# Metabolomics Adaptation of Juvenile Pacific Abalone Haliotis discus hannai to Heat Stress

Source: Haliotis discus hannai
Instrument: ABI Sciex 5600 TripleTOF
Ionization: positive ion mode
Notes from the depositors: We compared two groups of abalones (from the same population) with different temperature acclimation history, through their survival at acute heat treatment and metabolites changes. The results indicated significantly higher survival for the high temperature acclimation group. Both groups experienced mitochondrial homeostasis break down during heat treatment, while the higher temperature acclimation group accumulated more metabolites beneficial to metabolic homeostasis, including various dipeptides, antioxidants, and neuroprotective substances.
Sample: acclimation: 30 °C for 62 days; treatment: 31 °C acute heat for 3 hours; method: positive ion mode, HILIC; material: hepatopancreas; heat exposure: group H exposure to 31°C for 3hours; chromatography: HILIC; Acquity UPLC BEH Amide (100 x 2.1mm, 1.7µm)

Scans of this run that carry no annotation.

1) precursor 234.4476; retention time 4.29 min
#mz|rel_int
58.0659|0.04
59.0758|0.04
118.0890|1.00

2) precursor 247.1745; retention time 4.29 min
#mz|rel_int
58.0670|0.04
70.0677|0.38
104.1091|0.04
112.0880|0.20
118.0890|1.00
130.0985|0.16

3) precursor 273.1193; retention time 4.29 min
#mz|rel_int
112.0537|0.22
118.0875|0.04
156.0427|1.00

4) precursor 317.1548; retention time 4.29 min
#mz|rel_int
74.0988|0.10
118.0921|0.04
156.0901|0.13
189.1391|0.07
200.0748|1.00
218.0879|0.04
242.1053|0.04
243.1144|0.06
273.1664|0.04
284.0470|0.06
317.1551|0.09

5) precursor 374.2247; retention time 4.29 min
#mz|rel_int
140.0696|1.00
200.0768|0.03
257.1503|0.15

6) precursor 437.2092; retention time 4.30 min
#mz|rel_int
57.0701|0.03
86.1052|0.03
96.0745|0.04
97.0661|0.03
118.0860|0.04
120.0718|0.03
122.0990|0.03
132.1049|0.03
133.0661|0.04
138.0562|0.03
139.9282|0.03
140.0696|1.00
144.0997|0.03
168.0328|0.03
172.0753|0.03
202.0894|0.04
203.1796|0.04
216.0486|0.04
217.0536|0.08
219.0582|0.04
256.3036|0.04
256.9565|0.04
257.1458|0.16
287.0819|0.04
299.0981|0.04
317.1400|0.04
319.1503|0.08
320.1301|0.34

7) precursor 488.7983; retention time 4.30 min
#mz|rel_int
118.0875|0.16
137.0607|0.07
138.0562|0.07
140.0696|0.07
168.0820|0.07
196.1054|0.24
203.1796|0.07
215.0603|0.07
254.1395|1.00
254.8030|0.08
255.1419|0.16
255.8494|0.07
257.0782|0.07
261.0385|0.07
273.1246|0.07
287.2200|0.07
296.1139|0.07
312.6738|0.07
313.1785|0.07
320.1201|0.16
339.1280|0.07
371.1853|0.07
376.1646|0.07
438.0617|0.07
454.1720|0.07
457.2018|0.07

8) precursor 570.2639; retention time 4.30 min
#mz|rel_int
118.0875|0.53
254.1417|0.15
336.1070|1.00
390.1902|0.09
391.1846|0.06
453.1843|0.46

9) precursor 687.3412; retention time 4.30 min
#mz|rel_int
118.0860|0.09
140.0696|0.04
143.0725|0.04
196.0975|0.04
213.1173|0.04
235.1675|0.04
240.2547|0.04
323.1443|0.04
335.1338|0.04
336.1095|0.33
339.8866|0.04
343.0234|0.04
344.0184|0.04
371.2205|0.05
390.1874|0.05
391.1735|0.05
430.0836|0.05
431.0809|0.09
432.1086|0.05
451.1881|0.05
453.1813|1.00
453.3159|0.04
455.8987|0.04
493.2580|0.05
507.2790|0.05
508.2669|0.38
526.2922|0.05
570.2569|0.14

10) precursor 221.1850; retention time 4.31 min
#mz|rel_int
60.0834|0.06
104.1091|1.00

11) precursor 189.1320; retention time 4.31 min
#mz|rel_int
58.0680|0.05
59.0746|0.08
60.0594|0.11
70.0677|1.00
71.9552|0.03
72.0852|0.05
86.1012|0.03
97.0770|0.03
118.0858|0.66
130.0904|0.08

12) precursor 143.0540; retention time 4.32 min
#mz|rel_int
41.0435|0.50
42.0406|0.50
43.0175|0.50
55.0562|0.43
58.0691|0.43
65.0374|0.50
68.0579|0.43
73.0657|0.43
82.9989|1.00
97.0757|0.43
111.0089|1.00
115.0605|0.43
124.9821|0.43

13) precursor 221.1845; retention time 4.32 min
#mz|rel_int
60.0812|0.06
104.1090|1.00

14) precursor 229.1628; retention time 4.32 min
#mz|rel_int
60.0866|0.03
70.0677|0.03
83.0501|0.03
86.0999|0.03
104.1090|1.00
112.0908|0.06
116.0772|0.03
118.0919|0.06
157.0465|0.06
158.0625|0.03

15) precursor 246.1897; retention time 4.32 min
#mz|rel_int
70.0677|1.00
112.0893|0.61
118.0874|0.60
129.1161|0.10

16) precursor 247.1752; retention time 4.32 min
#mz|rel_int
70.0677|0.40
112.0879|0.23
118.0889|1.00
130.1000|0.15

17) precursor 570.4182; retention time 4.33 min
#mz|rel_int
85.0314|0.04
118.0874|1.00
218.1438|0.21
336.0989|0.11
371.2256|0.04
453.1748|0.03

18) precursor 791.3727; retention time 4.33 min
#mz|rel_int
118.0813|0.23
140.0711|0.11
172.1065|0.06
187.1093|0.06
257.1500|0.17
336.1118|0.17
453.2287|0.06
534.2164|0.56
554.1632|0.06
557.1544|0.06
557.2904|0.06
577.2577|0.23
587.2471|0.06
603.3580|0.06
604.7982|0.05
605.1093|0.05
605.2510|1.00
607.0190|0.05
609.2854|0.11
609.9550|0.05
612.2686|0.05
622.1415|0.05
623.3128|0.06
674.1421|0.06
674.2479|0.06
747.3331|0.06
773.2271|0.06
773.3521|0.11

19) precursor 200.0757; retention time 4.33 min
#mz|rel_int
54.9885|0.08
58.0669|0.03
98.9790|1.00
118.0660|0.16
119.0759|0.11
127.0344|0.16
154.0426|0.10
156.0882|0.05

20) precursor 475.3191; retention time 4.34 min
#mz|rel_int
60.0845|0.03
85.0314|0.49
118.0904|0.07
140.0694|0.03
144.1063|0.05
159.0676|0.14
216.0587|0.03
218.1376|0.89
241.1767|0.03
257.1500|0.03
333.1274|0.08
358.0559|0.05
475.3127|1.00

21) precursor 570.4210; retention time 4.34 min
#mz|rel_int
118.0874|1.00
336.1067|0.03
475.3341|0.03

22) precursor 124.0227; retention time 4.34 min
#mz|rel_int
42.0379|1.00

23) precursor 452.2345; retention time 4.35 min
#mz|rel_int
118.0858|0.18
218.1396|1.00
335.1515|0.03

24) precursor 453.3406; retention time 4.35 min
#mz|rel_int
100.1203|0.12
118.0889|0.20
119.0882|0.12
133.0854|0.06
182.1525|0.06
209.1701|0.15
210.1467|0.15
218.1396|0.79
219.1412|0.40
226.1950|0.12
227.1725|0.06
228.1563|0.06
326.2764|0.15
336.1144|0.06
336.2252|0.22
417.3101|0.06
435.3245|1.00

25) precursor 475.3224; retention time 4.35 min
#mz|rel_int
74.0975|0.04
100.1076|0.02
118.0889|0.02
119.0959|0.04
140.0694|0.09
141.0674|0.02
209.1741|0.02
210.1406|0.02
216.0505|0.02
218.1313|0.04
219.1349|0.06
226.1950|0.02
240.1107|0.02
241.1221|0.02
256.9653|0.02
257.1455|0.02
295.1809|0.02
326.2637|0.02
332.1611|0.04
333.1299|0.02
335.2339|0.02
336.2303|0.04
353.0928|0.02
354.9357|0.02
358.0586|0.04
435.3274|0.09
453.3394|0.27
475.3188|1.00

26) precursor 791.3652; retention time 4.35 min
#mz|rel_int
140.0744|0.07
156.0426|0.07
192.0431|0.07
197.0825|0.07
218.1376|0.07
219.1266|0.07
226.1211|0.07
251.9977|0.07
257.1545|0.08
258.1447|0.07
259.1459|0.07
380.1567|0.16
412.2073|0.16
473.8402|0.08
475.3249|0.45
477.2018|0.08
534.2229|0.33
557.0914|0.08
560.2202|0.08
577.2510|0.16
605.2476|1.00
606.0845|0.07
609.9065|0.07
612.2791|0.07
623.3093|0.07
626.0559|0.07
634.3107|0.07
773.3287|0.08

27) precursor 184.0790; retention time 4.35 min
#mz|rel_int
82.9989|1.00
98.9776|0.06
101.0109|0.38
111.0045|0.88
124.0257|0.04

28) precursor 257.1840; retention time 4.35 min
#mz|rel_int
96.0814|0.17
140.0712|1.00

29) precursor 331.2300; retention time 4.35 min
#mz|rel_int
96.0800|0.17
140.0712|1.00

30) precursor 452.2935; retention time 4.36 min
#mz|rel_int
85.0301|0.06
118.0889|0.34
218.1376|1.00

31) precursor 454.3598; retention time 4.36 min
#mz|rel_int
85.0301|0.04
87.0452|0.07
100.1161|0.15
101.0604|0.15
118.0889|0.11
119.0913|0.07
133.0757|0.04
140.0745|0.07
159.0623|0.04
209.1640|0.07
210.1488|0.11
211.1503|0.11
218.1418|0.54
219.1475|0.11
220.1492|0.15
226.1930|0.07
227.1938|0.04
228.1713|0.07
229.1615|0.07
230.0558|0.04
239.1493|0.07
240.0063|0.04
241.1179|0.04
309.2639|0.04
336.2407|0.07
337.2258|0.15
418.3270|0.07
436.3279|1.00

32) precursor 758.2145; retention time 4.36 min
#mz|rel_int
140.0728|0.40
147.0616|0.20
156.0514|0.20
218.1355|0.20
221.0864|0.60
239.0928|0.20
257.1479|0.40
281.0540|0.80
299.0615|0.20
337.2284|0.20
341.0195|0.20
355.0655|0.40
415.0426|0.40
429.0989|0.80
436.3367|0.60
454.3395|0.80
503.1031|1.00
563.0745|0.17
570.2431|0.17
574.0145|0.17
574.3377|0.17
577.1161|0.17
577.9198|0.17
638.0254|0.20
641.2596|0.20
695.9895|0.20
698.1637|0.20
740.1821|0.20

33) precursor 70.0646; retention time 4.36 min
#mz|rel_int
42.0270|0.43
43.0627|0.43
53.0438|0.43
54.0371|0.43
68.0545|1.00

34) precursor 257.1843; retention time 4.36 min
#mz|rel_int
96.0800|0.16
140.0695|1.00
211.1830|0.03

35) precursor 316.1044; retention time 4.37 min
#mz|rel_int
54.9874|0.05
57.0732|0.05
70.0677|0.09
73.0465|0.05
77.0378|0.05
83.0885|0.05
84.0494|0.05
98.9790|1.00
100.1175|0.05
114.0934|0.05
116.9874|0.05
118.0889|0.09
121.0329|0.05
140.0745|0.05
149.0245|0.49
157.0413|0.05
159.0216|0.09
170.1469|0.05
173.1312|0.05
182.0748|0.14
182.9994|0.18
192.9556|0.05
199.0999|0.05
201.0518|0.09
229.1530|0.05
250.9971|0.05
267.0116|0.09
283.0388|0.47

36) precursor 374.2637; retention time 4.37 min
#mz|rel_int
118.0844|0.04
140.0695|0.84
211.1789|0.04
216.0526|0.06
257.1862|1.00

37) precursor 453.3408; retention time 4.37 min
#mz|rel_int
85.0314|0.04
100.1161|0.04
118.0859|0.28
119.0944|0.04
182.1526|0.04
209.1661|0.13
210.1488|0.08
218.1397|0.29
219.1412|0.25
226.1930|0.11
227.1705|0.04
326.2739|0.06
336.2278|0.17
417.3332|0.04
435.3246|1.00

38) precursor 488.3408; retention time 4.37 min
#mz|rel_int
118.0889|1.00
209.1722|0.05
227.1789|0.05
243.1317|0.08
336.2278|0.05
371.2636|0.05
435.3246|0.15
444.2331|0.05
453.3366|0.44

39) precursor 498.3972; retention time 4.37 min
#mz|rel_int
89.0601|0.05
118.0905|0.12
140.0678|0.05
209.1722|0.05
210.1509|0.05
435.3334|0.20
453.3396|1.00

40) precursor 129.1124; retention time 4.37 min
#mz|rel_int
41.0471|0.07
43.0369|0.07
53.0459|0.06
55.0583|0.06
58.0691|0.06
59.0779|0.06
59.9343|0.06
60.0638|0.06
68.0521|0.07
70.0689|1.00
77.0390|0.06
78.0413|0.06
84.0817|0.07
91.0564|0.06

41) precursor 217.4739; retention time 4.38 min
#mz|rel_int
60.0845|0.04
85.0301|1.00

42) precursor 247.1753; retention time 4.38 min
#mz|rel_int
58.0670|0.03
70.0677|0.37
112.0879|0.19
118.0890|1.00
130.0985|0.18

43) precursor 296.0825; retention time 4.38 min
#mz|rel_int
70.0677|0.04
112.0879|0.04
118.0890|0.46
119.9917|0.07
130.1001|0.04
135.0168|0.09
179.0066|1.00

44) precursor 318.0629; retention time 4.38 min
#mz|rel_int
96.0814|0.09
118.0890|0.07
140.0695|0.70
156.9955|0.18
189.1390|0.03
192.1523|0.06
193.1314|1.00
200.9901|0.08

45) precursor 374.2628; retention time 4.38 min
#mz|rel_int
114.0934|0.05
118.0920|0.04
140.0695|0.47
193.1353|0.14
198.1454|0.04
211.1810|0.05
216.0547|0.05
257.1885|1.00

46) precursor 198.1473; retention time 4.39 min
#mz|rel_int
44.0532|0.04
45.0569|0.05
90.9157|0.06
100.9361|0.04
102.9523|0.23
104.9682|0.67
119.9917|1.00
136.9948|0.08
160.9929|0.06
170.1598|0.04
179.0047|0.22

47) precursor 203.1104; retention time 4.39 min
#mz|rel_int
59.0639|0.04
82.9989|1.00
101.0081|0.51
101.9481|0.04
111.0060|0.68
118.0859|0.05
144.1013|0.05

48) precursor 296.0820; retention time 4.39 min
#mz|rel_int
118.0890|0.33
119.9932|0.04
135.0168|0.11
179.0066|1.00

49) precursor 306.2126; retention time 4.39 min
#mz|rel_int
60.0573|0.04
104.9697|0.03
118.0874|0.44
119.9948|0.04
130.0905|0.04
135.0168|0.05
179.0066|1.00
189.1332|0.24

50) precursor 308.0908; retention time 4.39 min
#mz|rel_int
70.0677|0.08
112.0909|0.12
118.0890|0.13
119.9932|0.05
130.1001|0.14
179.0047|1.00
188.0082|0.05

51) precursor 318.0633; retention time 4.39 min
#mz|rel_int
96.0814|0.11
140.0712|0.93
156.9973|0.20
179.0047|0.09
192.1562|0.04
193.1353|1.00
200.9901|0.07
